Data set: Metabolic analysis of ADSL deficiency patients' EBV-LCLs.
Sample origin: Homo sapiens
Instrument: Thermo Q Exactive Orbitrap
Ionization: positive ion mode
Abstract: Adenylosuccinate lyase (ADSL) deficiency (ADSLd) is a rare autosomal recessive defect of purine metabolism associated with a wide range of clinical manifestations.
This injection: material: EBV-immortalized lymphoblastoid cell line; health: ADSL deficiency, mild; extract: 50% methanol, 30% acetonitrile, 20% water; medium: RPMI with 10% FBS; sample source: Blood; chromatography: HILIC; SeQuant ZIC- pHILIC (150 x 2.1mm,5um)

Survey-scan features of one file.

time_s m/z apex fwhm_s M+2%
957 256.166 2.4e5 346 -
957 170.118 1.6e5 292 -
957 220.182 9.4e4 156 -
959 128.082 9.2e4 239 -
959 105.954 8.5e4 294 -
959 712.217 8.2e4 8 -
961 120.102 2.1e5 233 -
961 196.097 9.2e4 275 -
961 212.081 8.1e4 27 -
962 189.135 4.9e5 14 -
962 139.050 1.4e5 18 -
964 260.880 1.3e5 102 -
966 153.066 8.1e4 215 -
968 240.159 8.6e4 131 -
969 98.984 4.3e5 17 -
969 236.113 1.4e5 333 -
971 251.164 8.9e4 207 -
973 204.123 9.0e4 123 -
974 193.095 1.5e5 113 -
975 165.068 9.0e4 205 -
979 337.899 1.6e5 13 -
980 241.144 8.3e4 119 -
987 218.186 6.5e5 44 -
987 169.086 8.9e4 123 -
988 184.133 8.9e4 90 -
990 98.984 4.1e5 10 -
995 98.984 3.5e5 5 -
998 172.097 2.3e5 401 -
998 134.081 1.2e5 329 -
1001 141.051 1.6e5 195 -
1001 166.064 1.1e5 286 -
1001 140.070 9.3e4 9 -
1002 212.087 1.7e5 22 -
1004 164.067 7.6e5 272 -
1004 97.991 7.4e5 294 -
1004 123.040 6.1e5 275 -
1004 98.984 4.2e5 9 -
1004 240.142 3.3e5 392 -
1004 138.091 9.3e4 126 -
1004 155.070 9.0e4 85 -
